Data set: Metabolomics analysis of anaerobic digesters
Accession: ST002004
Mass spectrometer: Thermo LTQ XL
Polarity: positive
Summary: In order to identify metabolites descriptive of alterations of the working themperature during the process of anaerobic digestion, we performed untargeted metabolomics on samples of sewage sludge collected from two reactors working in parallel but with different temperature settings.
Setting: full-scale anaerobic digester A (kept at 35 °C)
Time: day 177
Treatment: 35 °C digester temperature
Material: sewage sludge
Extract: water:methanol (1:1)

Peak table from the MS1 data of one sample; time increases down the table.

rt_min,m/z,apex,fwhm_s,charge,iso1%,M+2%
15.13,158.987,1.5e4,6,-,-,-
15.13,146.099,1.5e4,56,-,-,-
15.13,66.150,1.2e4,191,-,-,-
15.13,411.321,9.8e3,13,-,-,-
15.13,415.957,9.0e3,15,-,-,-
15.13,452.918,8.6e3,12,-,-,-
15.13,194.724,7.9e3,30,-,-,-
15.14,256.951,2.2e4,13,-,-,-
15.14,159.999,2.1e4,28,-,-,-
15.14,139.988,1.5e4,7,-,-,-
15.14,80.993,1.4e4,14,-,-,-
15.14,98.965,9.7e3,10,-,-,-
15.14,117.113,9.6e3,9,-,-,-
15.15,192.052,1.3e4,26,-,-,-
15.15,611.355,1.2e4,8,-,-,-
15.15,306.264,1.0e4,18,-,-,-
15.15,200.945,8.4e3,11,-,-,-
15.17,286.118,2.7e4,7,-,-,-
15.17,239.106,1.1e4,8,-,-,-
15.18,243.287,1.2e4,28,-,-,-
15.18,199.180,8.9e3,10,-,-,-
15.18,109.076,7.8e3,8,-,-,-
15.20,183.047,2.9e4,11,-,-,-
15.20,155.154,9.0e3,16,-,-,-
15.21,572.942,1.4e4,21,-,-,-
15.21,420.279,1.2e4,5,-,-,-
15.23,200.018,4.7e4,12,-,-,-
15.23,288.117,9.7e3,11,-,-,-
15.24,165.116,1.2e4,36,-,-,-
15.24,104.107,1.1e4,7,-,-,-
15.24,163.132,1.1e4,18,-,-,-
15.24,398.989,9.8e3,8,-,-,-
15.26,256.973,1.1e5,104,-,-,-
15.26,81.987,5.3e4,43,-,-,-
15.26,479.276,4.3e4,166,-,-,-
15.26,255.989,2.5e4,41,-,-,-
15.26,158.987,2.0e4,7,-,-,-
15.26,168.123,1.5e4,9,-,-,-
15.26,326.066,1.3e4,17,-,-,-
15.27,199.001,1.2e4,21,-,-,-
15.27,212.086,1.0e4,9,-,-,-
15.27,221.022,9.8e3,11,-,-,-
15.29,165.109,2.4e5,17,1,6,-
15.29,193.143,1.3e4,14,-,-,-
15.29,164.140,1.2e4,4,-,-,-
15.32,325.073,1.7e4,16,-,-,-
15.32,191.022,1.5e4,91,-,-,-
15.32,378.321,1.0e4,14,-,-,-
15.33,199.039,3.1e5,61,-,-,-
15.33,146.093,3.0e4,4,-,-,-
15.33,60.057,1.4e4,9,-,-,-
15.35,320.978,1.4e4,21,-,-,-
15.35,458.349,1.3e4,8,-,-,-
15.35,306.263,9.5e3,24,-,-,-
15.36,151.096,1.3e4,71,-,-,-
15.38,139.991,9.2e3,21,-,-,-
15.39,240.015,2.0e4,31,-,-,-
15.39,60.043,1.4e4,36,-,-,-
15.41,242.284,5.7e4,459,-,-,-
15.41,158.985,2.9e4,14,-,-,-
15.41,436.944,1.1e4,17,-,-,-
15.41,260.957,1.1e4,22,-,-,-
15.41,268.102,9.5e3,7,-,-,-
15.41,219.013,9.0e3,4,-,-,-
15.41,217.104,7.4e3,10,-,-,-
15.42,158.012,2.8e5,8,-,-,-
15.42,98.975,5.1e4,19,-,-,-
15.42,198.950,2.7e4,36,-,-,-
15.42,90.525,1.9e4,7,-,-,-
15.42,96.921,1.5e4,12,-,-,-
15.42,228.001,1.2e4,7,-,-,-
15.44,105.042,2.4e4,14,-,-,-
15.44,364.091,1.7e4,60,-,-,-
15.44,256.956,1.4e4,24,-,-,-
15.44,391.284,1.3e4,44,-,-,-
15.44,82.026,1.3e4,18,-,-,-
15.44,207.159,1.3e4,7,-,-,-
15.44,117.113,1.3e4,6,-,-,-
15.44,153.090,1.2e4,26,-,-,-
15.44,162.989,1.0e4,9,-,-,-
15.44,65.019,8.4e3,20,-,-,-
15.45,294.929,4.0e4,123,-,-,-
15.45,246.206,2.9e4,97,-,-,-
15.45,458.347,2.7e4,14,-,-,-
15.45,164.080,1.7e4,19,-,-,-
15.45,257.968,1.5e4,20,-,-,-
15.45,524.304,1.4e4,7,-,-,-
15.45,168.122,1.3e4,49,-,-,-
15.45,330.897,1.1e4,10,-,-,-
15.45,199.982,1.0e4,20,-,-,-
15.45,59.073,8.7e3,32,-,-,-
15.45,59.066,7.6e3,6,-,-,-
15.47,325.072,1.9e4,28,-,-,-
15.47,222.026,1.5e4,74,-,-,-
15.47,199.180,1.1e4,17,-,-,-
15.47,185.021,7.5e3,5,-,-,-
15.49,232.929,8.8e3,8,-,-,-
15.51,88.075,8.6e4,4,-,-,-
15.51,223.010,1.6e4,25,-,-,-
15.51,301.983,1.2e4,6,-,-,-
